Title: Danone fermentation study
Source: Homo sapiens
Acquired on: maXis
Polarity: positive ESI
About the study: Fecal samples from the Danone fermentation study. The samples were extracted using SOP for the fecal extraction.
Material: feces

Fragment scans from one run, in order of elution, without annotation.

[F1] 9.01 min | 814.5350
- BIG PEAKS, 20-100%: 814.5367
- MID-SIZE PEAKS, 5-20%: 87.0438	791.5391	812.0593	812.5596
- SMALL PEAKS, 0-5%: 762.5182	764.5348	792.0329	792.5364	793.0312

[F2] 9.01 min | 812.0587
- BIG PEAKS, 20-100%: 87.0444	763.0154	763.5225	791.5350	792.0361	792.5328	812.0584
- MID-SIZE PEAKS, 5-20%: 531.8276	768.5179	808.5513

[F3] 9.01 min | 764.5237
- BIG PEAKS, 20-100%: 764.5293
- MID-SIZE PEAKS, 5-20%: 101.0701	175.1326	226.9509	244.1727	387.2335	762.1894	762.5098	762.8715	762.9846

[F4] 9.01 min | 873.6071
- BIG PEAKS, 20-100%: 873.6005
- MID-SIZE PEAKS, 5-20%: 90.9747	226.9532	284.8120	362.9273	587.5602	871.1368
- SMALL PEAKS, 0-5%: 844.5717	870.6142	871.6592

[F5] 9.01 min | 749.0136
- BIG PEAKS, 20-100%: 745.1808	745.5168	747.4888	749.0157
- MID-SIZE PEAKS, 5-20%: 184.8847	233.1732	745.8381	746.0367	746.1833	746.5566

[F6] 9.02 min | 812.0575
- BIG PEAKS, 20-100%: 87.0445	791.5421	792.0365	812.0580
- MID-SIZE PEAKS, 5-20%: 117.0903	203.1272	587.5376	763.0048	792.5355	809.5590

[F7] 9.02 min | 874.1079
- BIG PEAKS, 20-100%: 874.1038
- MID-SIZE PEAKS, 5-20%: 129.9971	844.5255	844.5745	871.1318	871.6034	872.1376	872.5877
- SMALL PEAKS, 0-5%: 117.0912	850.5936

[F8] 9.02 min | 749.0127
- BIG PEAKS, 20-100%: 745.5123	745.8489	747.4883	749.0154
- MID-SIZE PEAKS, 5-20%: 346.7867	678.6028	745.1857	745.2682	746.1873	746.5384

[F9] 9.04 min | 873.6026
- BIG PEAKS, 20-100%: 873.6044
- MID-SIZE PEAKS, 5-20%: 871.1145	871.6249
- SMALL PEAKS, 0-5%: 99.0827	117.0923	175.1315	226.9501	273.1835	786.0339	844.5907

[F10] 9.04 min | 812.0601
- BIG PEAKS, 20-100%: 87.0444	762.5134	791.5342	792.0353	792.5375	793.0354	812.0632
- MID-SIZE PEAKS, 5-20%: 337.1088	763.8446	764.5408

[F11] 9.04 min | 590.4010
- BIG PEAKS, 20-100%: 587.5493	588.5535	590.4025

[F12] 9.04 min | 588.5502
- BIG PEAKS, 20-100%: 588.5515
- MID-SIZE PEAKS, 5-20%: 186.1254
- SMALL PEAKS, 0-5%: 90.9757	177.1250	216.9215	218.9079	261.0017	284.8069	585.4303	585.5060
